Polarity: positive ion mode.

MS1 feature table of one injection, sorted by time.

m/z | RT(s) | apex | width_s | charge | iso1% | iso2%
415.201 | 591 | 3.2e1 | 6 | - | - | -
133.933 | 591 | 2.3e1 | 5 | - | - | -
135.926 | 593 | 2.4e1 | 7 | - | - | -
245.881 | 593 | 2.7e1 | 10 | - | - | -
102.127 | 593 | 2.6e1 | 5 | - | - | -
210.191 | 594 | 4.5e1 | 16 | - | - | -
178.990 | 595 | 4.4e1 | 20 | - | - | -
113.014 | 595 | 2.9e1 | 9 | - | - | -
185.924 | 595 | 2.4e1 | 6 | - | - | -
319.302 | 596 | 2.7e1 | 15 | - | - | -
185.997 | 596 | 2.9e1 | 5 | - | - | -
141.955 | 597 | 3.4e1 | 6 | - | - | -
106.906 | 597 | 2.4e1 | 15 | - | - | -
154.966 | 598 | 5.6e1 | 42 | - | - | -
297.085 | 598 | 2.7e1 | 6 | - | - | -
346.289 | 598 | 4.2e1 | 5 | - | - | -
111.120 | 598 | 4.1e1 | 4 | - | - | -
116.960 | 598 | 2.4e1 | 4 | - | - | -
182.960 | 599 | 6.8e1 | 62 | 1 | 18 | -
415.209 | 599 | 3.2e1 | 12 | - | - | -
102.505 | 600 | 2.7e1 | 9 | - | - | -
309.191 | 600 | 2.5e1 | 5 | - | - | -
353.202 | 600 | 7.1e1 | 4 | - | - | -
243.884 | 601 | 5.8e1 | 5 | - | - | -
293.203 | 601 | 3.0e1 | 7 | - | - | -
129.125 | 601 | 2.4e1 | 7 | - | - | -
149.131 | 601 | 2.4e1 | 8 | - | - | -
174.960 | 601 | 2.7e1 | 9 | - | - | -
147.934 | 602 | 8.6e1 | 6 | - | - | -
111.117 | 602 | 6.4e1 | 25 | - | - | -
153.127 | 602 | 4.3e1 | 13 | - | - | -
114.958 | 602 | 3.6e1 | 19 | - | - | -
162.989 | 602 | 3.2e1 | 7 | - | - | -
133.975 | 602 | 6.0e1 | 10 | - | - | -
113.964 | 602 | 5.0e1 | 66 | - | - | -
367.140 | 602 | 3.8e1 | 10 | - | - | -
346.291 | 603 | 7.4e1 | 18 | - | - | -
186.979 | 603 | 6.8e1 | 50 | - | - | -
100.961 | 603 | 4.0e1 | 5 | - | - | -
381.257 | 603 | 2.8e1 | 4 | - | - | -
135.116 | 603 | 1.0e2 | 27 | 1 | 19 | -
245.876 | 604 | 3.5e1 | 13 | - | - | -
417.177 | 604 | 3.0e1 | 10 | - | - | -
297.082 | 605 | 3.4e1 | 25 | - | - | -
332.277 | 605 | 2.7e1 | 5 | - | - | -
313.898 | 605 | 2.6e1 | 5 | - | - | -
121.101 | 605 | 2.5e1 | 8 | - | - | -
192.181 | 607 | 2.9e1 | 15 | - | - | -
113.013 | 607 | 2.4e1 | 10 | - | - | -
187.923 | 608 | 3.2e1 | 6 | - | - | -
116.962 | 608 | 3.1e1 | 5 | - | - | -
293.208 | 608 | 2.7e1 | 5 | - | - | -
209.186 | 608 | 9.0e1 | 5 | - | - | -
142.990 | 609 | 3.3e1 | 6 | - | - | -
223.990 | 609 | 2.4e1 | 5 | - | - | -
297.240 | 609 | 3.3e1 | 3 | - | - | -
135.970 | 610 | 2.8e1 | 16 | - | - | -
381.252 | 611 | 4.4e1 | 11 | - | - | -
141.956 | 611 | 3.9e1 | 14 | - | - | -
199.168 | 611 | 3.7e1 | 10 | - | - | -
102.127 | 611 | 2.8e1 | 21 | - | - | -
108.514 | 612 | 3.7e1 | 32 | - | - | -
135.929 | 612 | 2.7e1 | 6 | - | - | -
367.142 | 613 | 3.1e1 | 13 | - | - | -
519.316 | 613 | 2.6e1 | 6 | - | - | -
158.963 | 613 | 4.0e1 | 16 | - | - | -
391.284 | 613 | 2.6e1 | 9 | - | - | -
281.048 | 613 | 2.2e1 | 2 | - | - | -
142.989 | 614 | 4.6e1 | 19 | - | - | -
102.506 | 614 | 3.3e1 | 28 | - | - | -
141.983 | 614 | 3.7e1 | 31 | - | - | -
316.319 | 614 | 3.3e1 | 8 | - | - | -
181.118 | 615 | 5.6e1 | 7 | - | - | -
476.268 | 615 | 4.1e1 | 6 | - | - | -
209.188 | 615 | 7.8e1 | 8 | - | - | -
114.959 | 615 | 2.9e1 | 4 | - | - | -
254.216 | 616 | 5.3e1 | 9 | - | - | -
284.913 | 616 | 2.5e1 | 7 | - | - | -
332.274 | 616 | 3.0e1 | 11 | - | - | -
381.262 | 616 | 2.6e1 | 5 | - | - | -
102.091 | 616 | 2.3e1 | 28 | - | - | -
245.881 | 617 | 3.2e1 | 5 | - | - | -
101.070 | 617 | 5.2e1 | 35 | - | - | -
213.146 | 618 | 6.3e1 | 27 | - | - | -
359.234 | 618 | 2.5e1 | 11 | - | - | -
181.121 | 618 | 5.8e1 | 26 | - | - | -
199.172 | 618 | 3.1e1 | 6 | - | - | -
133.932 | 619 | 3.2e1 | 6 | - | - | -
381.255 | 619 | 3.2e1 | 13 | - | - | -
313.907 | 619 | 2.5e1 | 6 | - | - | -
135.925 | 620 | 2.5e1 | 22 | - | - | -
223.986 | 620 | 2.6e1 | 11 | - | - | -
114.956 | 621 | 3.4e1 | 3 | - | - | -
243.881 | 621 | 7.8e1 | 37 | - | - | -
293.208 | 621 | 6.8e1 | 7 | - | - | -
178.987 | 621 | 2.9e1 | 5 | - | - | -
153.125 | 621 | 2.3e1 | 6 | - | - | -
209.188 | 622 | 4.3e1 | 4 | - | - | -
147.933 | 623 | 9.9e1 | 25 | - | - | -
182.962 | 623 | 7.0e1 | 10 | - | - | -
114.959 | 623 | 3.1e1 | 2 | - | - | -
346.287 | 623 | 2.7e1 | 5 | - | - | -
106.907 | 623 | 2.5e1 | 17 | - | - | -
367.135 | 623 | 2.4e1 | 4 | - | - | -
153.958 | 623 | 2.3e1 | 18 | - | - | -
100.960 | 624 | 3.4e1 | 4 | - | - | -
243.880 | 624 | 8.0e1 | 7 | - | - | -
187.923 | 624 | 2.9e1 | 8 | - | - | -
353.202 | 624 | 2.9e1 | 4 | - | - | -
476.273 | 625 | 6.7e1 | 14 | - | - | -
182.961 | 625 | 6.4e1 | 12 | - | - | -
213.145 | 625 | 5.4e1 | 5 | - | - | -
178.991 | 625 | 4.1e1 | 16 | - | - | -
367.141 | 626 | 2.6e1 | 6 | - | - | -
135.928 | 627 | 3.2e1 | 6 | - | - | -
174.957 | 627 | 2.9e1 | 12 | - | - | -
116.962 | 627 | 3.5e1 | 2 | - | - | -
391.282 | 628 | 2.3e1 | 6 | - | - | -
293.209 | 629 | 5.2e1 | 5 | 1 | 24 | -
354.285 | 629 | 3.1e1 | 16 | - | - | -
349.127 | 629 | 2.3e1 | 5 | - | - | -
156.991 | 630 | 3.2e1 | 31 | - | - | -
149.024 | 631 | 5.4e1 | 5 | - | - | -
141.958 | 631 | 4.3e1 | 26 | - | - | -
297.082 | 632 | 3.3e1 | 4 | - | - | -
116.964 | 632 | 2.5e1 | 7 | - | - | -
140.995 | 633 | 6.6e1 | 6 | - | - | -
125.964 | 633 | 4.7e1 | 21 | - | - | -
245.880 | 634 | 4.0e1 | 11 | - | - | -
102.129 | 634 | 2.5e1 | 11 | - | - | -
142.986 | 634 | 4.1e1 | 3 | - | - | -
313.902 | 634 | 2.3e1 | 11 | - | - | -
177.051 | 635 | 5.1e1 | 6 | - | - | -
133.977 | 635 | 3.7e1 | 6 | - | - | -
178.990 | 636 | 3.9e1 | 21 | - | - | -
297.076 | 636 | 2.3e1 | 3 | - | - | -
316.317 | 636 | 3.3e1 | 5 | - | - | -
113.015 | 637 | 3.5e1 | 5 | - | - | -
108.515 | 637 | 2.6e1 | 29 | - | - | -
185.925 | 637 | 2.5e1 | 5 | - | - | -
284.910 | 637 | 2.8e1 | 6 | - | - | -
126.963 | 638 | 2.3e1 | 8 | - | - | -
154.967 | 641 | 4.4e1 | 4 | - | - | -
135.970 | 641 | 3.0e1 | 17 | - | - | -
141.982 | 642 | 3.4e1 | 10 | - | - | -
102.127 | 642 | 3.0e1 | 7 | - | - | -
245.878 | 643 | 3.2e1 | 9 | - | - | -
125.965 | 643 | 4.1e1 | 18 | - | - | -
142.991 | 643 | 3.8e1 | 16 | - | - | -
119.960 | 643 | 2.9e1 | 15 | - | - | -
137.964 | 644 | 4.5e1 | 41 | - | - | -
116.971 | 644 | 2.6e1 | 4 | - | - | -
141.986 | 644 | 2.7e1 | 7 | - | - | -
135.928 | 645 | 2.4e1 | 20 | - | - | -
140.950 | 645 | 5.9e1 | 18 | - | - | -
293.205 | 645 | 4.3e1 | 12 | - | - | -
158.964 | 646 | 3.7e1 | 7 | - | - | -
108.906 | 646 | 2.5e1 | 20 | - | - | -
102.091 | 646 | 2.4e1 | 7 | - | - | -
397.377 | 647 | 3.3e1 | 11 | - | - | -
476.276 | 647 | 3.6e1 | 5 | - | - | -
156.987 | 647 | 2.4e1 | 7 | - | - | -
114.958 | 648 | 3.6e1 | 31 | - | - | -
102.128 | 648 | 2.8e1 | 12 | - | - | -
116.965 | 649 | 2.4e1 | 3 | - | - | -
182.961 | 649 | 7.0e1 | 26 | - | - | -
397.377 | 649 | 3.3e1 | 11 | - | - | -
133.931 | 650 | 3.5e1 | 51 | - | - | -
184.925 | 650 | 2.4e1 | 5 | - | - | -
245.879 | 651 | 5.2e1 | 9 | - | - | -
187.925 | 651 | 3.1e1 | 17 | - | - | -
124.963 | 652 | 2.7e1 | 29 | - | - | -
147.935 | 652 | 9.6e1 | 7 | - | - | -
519.324 | 652 | 2.4e1 | 4 | - | - | -
174.956 | 652 | 2.4e1 | 9 | - | - | -
158.960 | 653 | 2.2e1 | 3 | - | - | -
106.909 | 653 | 2.2e1 | 3 | - | - | -
182.959 | 654 | 5.7e1 | 5 | - | - | -
142.988 | 654 | 5.0e1 | 6 | - | - | -
113.964 | 654 | 4.4e1 | 20 | - | - | -
114.956 | 654 | 3.7e1 | 10 | - | - | -
108.906 | 654 | 2.4e1 | 8 | - | - | -
125.966 | 655 | 3.5e1 | 10 | - | - | -
141.979 | 656 | 4.5e1 | 4 | - | - | -
223.984 | 656 | 2.7e1 | 5 | - | - | -
297.082 | 656 | 2.7e1 | 8 | - | - | -
479.291 | 656 | 2.6e1 | 8 | - | - | -
100.957 | 657 | 3.9e1 | 44 | - | - | -
391.279 | 657 | 2.6e1 | 20 | - | - | -
140.994 | 658 | 7.8e1 | 3 | - | - | -
456.672 | 658 | 4.8e1 | 18 | - | - | -
284.911 | 658 | 3.0e1 | 8 | - | - | -
245.882 | 658 | 4.0e1 | 7 | - | - | -
182.964 | 659 | 6.3e1 | 4 | - | - | -
142.993 | 659 | 3.1e1 | 4 | - | - | -
178.990 | 659 | 3.6e1 | 5 | - | - | -
457.174 | 659 | 2.7e1 | 9 | - | - | -
243.883 | 660 | 8.8e1 | 50 | - | - | -
200.198 | 660 | 2.9e1 | 5 | - | - | -
141.982 | 661 | 4.0e1 | 9 | - | - | -
147.932 | 662 | 9.0e1 | 14 | - | - | -
111.520 | 662 | 6.5e1 | 8 | - | - | -
112.516 | 662 | 4.8e1 | 5 | - | - | -
113.014 | 662 | 3.6e1 | 6 | - | - | -
140.954 | 662 | 5.3e1 | 6 | - | - | -
397.381 | 663 | 5.8e1 | 18 | - | - | -
140.950 | 663 | 5.0e1 | 9 | - | - | -
102.128 | 663 | 2.9e1 | 20 | - | - | -
297.077 | 663 | 2.7e1 | 4 | - | - | -
102.010 | 663 | 2.2e1 | 7 | - | - | -
353.262 | 664 | 2.8e1 | 5 | - | - | -
186.979 | 664 | 7.2e1 | 12 | - | - | -
140.991 | 665 | 1.0e2 | 7 | - | - | -
353.269 | 665 | 5.0e1 | 8 | - | - | -
114.958 | 666 | 3.3e1 | 16 | - | - | -
243.880 | 666 | 7.4e1 | 5 | - | - | -
102.092 | 666 | 2.3e1 | 10 | - | - | -
137.965 | 667 | 3.9e1 | 7 | - | - | -
178.990 | 667 | 3.4e1 | 18 | - | - | -
187.921 | 668 | 2.5e1 | 6 | - | - | -
186.977 | 668 | 6.3e1 | 3 | - | - | -
141.957 | 669 | 2.6e1 | 6 | - | - | -
245.879 | 669 | 4.7e1 | 15 | - | - | -
174.957 | 670 | 2.8e1 | 9 | - | - | -
284.914 | 670 | 2.5e1 | 4 | - | - | -
142.988 | 671 | 4.4e1 | 16 | - | - | -
153.960 | 671 | 2.4e1 | 20 | - | - | -
176.954 | 671 | 2.2e1 | 3 | - | - | -
154.966 | 672 | 5.7e1 | 50 | - | - | -
125.966 | 672 | 3.8e1 | 28 | - | - | -
116.960 | 672 | 2.6e1 | 10 | - | - | -
397.377 | 672 | 7.5e1 | 9 | - | - | -
245.876 | 673 | 4.2e1 | 4 | - | - | -
479.297 | 674 | 3.3e1 | 6 | - | - | -
398.386 | 674 | 2.8e1 | 10 | - | - | -
140.951 | 675 | 5.0e1 | 10 | - | - | -
223.986 | 675 | 3.0e1 | 11 | - | - | -
101.506 | 675 | 1.0e2 | 506 | - | - | -
108.515 | 675 | 3.1e1 | 28 | - | - | -
353.272 | 675 | 2.3e1 | 4 | - | - | -
186.980 | 676 | 7.0e1 | 13 | - | - | -
108.907 | 676 | 2.5e1 | 17 | - | - | -
284.907 | 677 | 2.8e1 | 14 | - | - | -
407.254 | 677 | 2.5e1 | 9 | - | - | -
243.885 | 678 | 8.6e1 | 5 | - | - | -
456.675 | 678 | 3.0e1 | 10 | - | - | -
119.958 | 678 | 2.4e1 | 13 | - | - | -
133.976 | 679 | 5.7e1 | 46 | - | - | -
113.016 | 680 | 2.4e1 | 9 | - | - | -
158.965 | 681 | 2.7e1 | 11 | - | - | -
147.933 | 682 | 1.0e2 | 54 | - | - | -
245.880 | 682 | 4.7e1 | 8 | - | - | -
142.987 | 682 | 4.3e1 | 5 | - | - | -
114.958 | 682 | 3.5e1 | 14 | - | - | -
284.910 | 682 | 2.9e1 | 9 | 1 | 31 | -
156.990 | 684 | 2.8e1 | 17 | - | - | -
456.676 | 684 | 2.7e1 | 5 | 1 | 37 | -
245.878 | 685 | 4.6e1 | 3 | - | - | -
391.283 | 685 | 3.3e1 | 3 | - | - | -
297.085 | 685 | 2.6e1 | 6 | - | - | -
281.048 | 685 | 2.3e1 | 8 | - | - | -
140.989 | 686 | 9.9e1 | 3 | - | - | -
187.921 | 686 | 2.5e1 | 5 | - | - | -
353.264 | 686 | 2.9e1 | 8 | - | - | -
174.956 | 686 | 2.3e1 | 8 | - | - | -
245.882 | 687 | 4.7e1 | 2 | - | - | -
141.958 | 687 | 2.6e1 | 6 | - | - | -
182.961 | 688 | 8.6e1 | 14 | - | - | -
108.516 | 688 | 2.8e1 | 6 | - | - | -
187.926 | 688 | 2.6e1 | 15 | - | - | -
284.904 | 688 | 2.4e1 | 4 | - | - | -
186.979 | 689 | 6.8e1 | 16 | - | - | -
140.953 | 689 | 5.2e1 | 15 | - | - | -
142.992 | 689 | 3.9e1 | 4 | - | - | -
113.964 | 689 | 2.9e1 | 32 | - | - | -
391.282 | 690 | 3.1e1 | 7 | - | - | -
137.964 | 691 | 4.2e1 | 69 | - | - | -
223.985 | 691 | 2.5e1 | 8 | - | - | -
178.989 | 691 | 2.9e1 | 12 | - | - | -
297.078 | 692 | 2.8e1 | 5 | - | - | -
101.071 | 692 | 6.4e1 | 64 | - | - | -
140.991 | 693 | 9.7e1 | 6 | - | - | -
149.023 | 693 | 5.1e1 | 65 | - | - | -
133.931 | 694 | 3.5e1 | 32 | - | - | -
245.880 | 695 | 5.2e1 | 11 | - | - | -
284.910 | 695 | 3.1e1 | 9 | - | - | -
102.128 | 695 | 2.8e1 | 48 | - | - | -
407.255 | 695 | 2.4e1 | 4 | - | - | -
187.921 | 695 | 2.4e1 | 6 | - | - | -
178.985 | 695 | 3.0e1 | 7 | - | - | -
313.900 | 695 | 2.3e1 | 12 | - | - | -
135.971 | 697 | 2.5e1 | 15 | - | - | -
140.994 | 697 | 9.7e1 | 25 | - | - | -
141.984 | 697 | 3.5e1 | 7 | - | - | -
153.957 | 697 | 2.9e1 | 9 | - | - | -
103.961 | 697 | 2.4e1 | 25 | - | - | -
108.907 | 698 | 2.7e1 | 18 | - | - | -
102.507 | 699 | 3.2e1 | 15 | - | - | -
391.278 | 699 | 2.7e1 | 7 | - | - | -
106.908 | 699 | 2.6e1 | 28 | - | - | -
245.876 | 701 | 4.6e1 | 6 | 1 | 25 | 24
124.961 | 701 | 2.3e1 | 3 | - | - | -
398.383 | 701 | 3.7e1 | 13 | - | - | -
141.986 | 701 | 3.3e1 | 6 | - | - | -
154.968 | 702 | 5.0e1 | 13 | - | - | -
156.988 | 702 | 2.6e1 | 6 | - | - | -
313.906 | 703 | 2.3e1 | 10 | - | - | -
284.908 | 705 | 2.7e1 | 5 | - | - | -
186.980 | 705 | 6.4e1 | 14 | - | - | -
142.990 | 706 | 4.6e1 | 21 | - | - | -
244.882 | 706 | 2.3e1 | 8 | - | - | -
245.880 | 706 | 5.5e1 | 7 | - | - | -
133.975 | 706 | 5.0e1 | 14 | - | - | -
149.022 | 706 | 4.3e1 | 2 | - | - | -
141.955 | 706 | 3.2e1 | 7 | - | - | -
100.960 | 707 | 3.5e1 | 13 | - | - | -
528.406 | 707 | 2.6e1 | 9 | - | - | -
178.989 | 707 | 3.1e1 | 14 | - | - | -
158.966 | 708 | 2.3e1 | 9 | - | - | -
245.882 | 710 | 5.0e1 | 4 | - | - | -
133.973 | 711 | 3.0e1 | 5 | - | - | -
445.317 | 711 | 2.3e1 | 6 | - | - | -
455.294 | 712 | 3.4e1 | 9 | 1 | 27 | -
114.075 | 712 | 2.3e1 | 4 | - | - | -
397.380 | 713 | 1.1e2 | 62 | - | - | -
245.878 | 714 | 4.1e1 | 6 | - | - | -
135.972 | 714 | 2.9e1 | 7 | - | - | -
223.988 | 714 | 2.7e1 | 6 | - | - | -
135.968 | 714 | 3.7e1 | 4 | - | - | -
398.376 | 714 | 3.0e1 | 5 | - | - | -
281.054 | 715 | 2.5e1 | 8 | - | - | -
100.961 | 716 | 3.8e1 | 4 | - | - | -
284.912 | 716 | 3.1e1 | 7 | - | - | -
528.401 | 716 | 2.7e1 | 9 | - | - | -
297.079 | 716 | 2.4e1 | 8 | - | - | -
125.967 | 716 | 2.5e1 | 19 | - | - | -
528.410 | 716 | 2.4e1 | 5 | - | - | -
135.928 | 717 | 2.6e1 | 5 | - | - | -
139.987 | 717 | 8.0e1 | 182 | - | - | -
839.497 | 717 | 2.5e1 | 12 | 1 | 64 | -
183.961 | 717 | 2.3e1 | 22 | - | - | -
133.975 | 718 | 5.5e1 | 18 | - | - | -
223.983 | 718 | 2.7e1 | 4 | - | - | -
313.900 | 719 | 2.4e1 | 3 | - | - | -
140.996 | 720 | 7.5e1 | 5 | - | - | -
116.957 | 720 | 2.3e1 | 6 | - | - | -
141.983 | 720 | 4.2e1 | 7 | - | - | -
114.958 | 720 | 3.7e1 | 26 | - | - | -
187.924 | 720 | 2.4e1 | 12 | - | - | -
101.008 | 721 | 8.8e1 | 521 | - | - | -
277.176 | 721 | 6.2e1 | 12 | - | - | -
484.382 | 721 | 3.4e1 | 21 | - | - | -
158.968 | 721 | 2.8e1 | 2 | - | - | -
113.966 | 721 | 2.3e1 | 9 | - | - | -
156.991 | 722 | 2.8e1 | 3 | - | - | -
185.991 | 722 | 2.5e1 | 5 | - | - | -
106.906 | 722 | 2.4e1 | 18 | - | - | -
103.963 | 722 | 2.2e1 | 13 | - | - | -
142.991 | 724 | 3.9e1 | 10 | - | - | -
100.957 | 725 | 3.9e1 | 13 | - | - | -
528.417 | 725 | 2.4e1 | 4 | - | - | -
454.293 | 726 | 8.8e1 | 6 | - | - | -
135.927 | 726 | 3.2e1 | 11 | - | - | -
113.962 | 726 | 2.7e1 | 5 | - | - | -
244.884 | 726 | 2.3e1 | 23 | - | - | -
140.952 | 726 | 5.4e1 | 31 | - | - | -
141.986 | 727 | 3.9e1 | 4 | - | - | -
174.957 | 727 | 2.6e1 | 24 | - | - | -
440.356 | 728 | 2.8e1 | 11 | - | - | -
119.960 | 728 | 2.3e1 | 32 | - | - | -
145.955 | 729 | 8.7e1 | 113 | 1 | 13 | -
133.933 | 729 | 3.1e1 | 9 | - | - | -
102.507 | 729 | 2.9e1 | 98 | - | - | -
141.983 | 730 | 4.1e1 | 17 | - | - | -
147.934 | 731 | 1.0e2 | 60 | - | - | -
186.981 | 731 | 7.4e1 | 90 | - | - | -
284.914 | 731 | 3.2e1 | 5 | - | - | -
522.350 | 731 | 2.6e1 | 4 | - | - | -
108.907 | 731 | 2.5e1 | 14 | - | - | -
108.516 | 731 | 3.0e1 | 75 | - | - | -
732.551 | 732 | 2.3e1 | 6 | - | - | -
114.958 | 732 | 3.4e1 | 18 | - | - | -
454.294 | 733 | 7.9e1 | 6 | 1 | 32 | -
124.964 | 734 | 2.6e1 | 6 | - | - | -
103.959 | 735 | 2.4e1 | 5 | - | - | -
101.966 | 735 | 6.7e1 | 107 | - | - | -
454.289 | 736 | 6.7e1 | 3 | - | - | -
497.343 | 736 | 5.4e1 | 8 | - | - | -
277.179 | 736 | 4.7e1 | 7 | - | - | -
113.015 | 736 | 4.3e1 | 17 | - | - | -
839.490 | 738 | 3.2e1 | 10 | - | - | -
153.960 | 738 | 2.3e1 | 16 | - | - | -
187.925 | 738 | 2.7e1 | 13 | - | - | -
277.175 | 739 | 4.9e1 | 2 | - | - | -
673.278 | 739 | 2.3e1 | 6 | - | - | -
142.990 | 740 | 4.3e1 | 10 | - | - | -
448.255 | 740 | 3.1e1 | 4 | - | - | -
133.931 | 740 | 2.9e1 | 16 | - | - | -
895.426 | 740 | 2.3e1 | 9 | - | - | -
398.380 | 740 | 2.6e1 | 6 | - | - | -
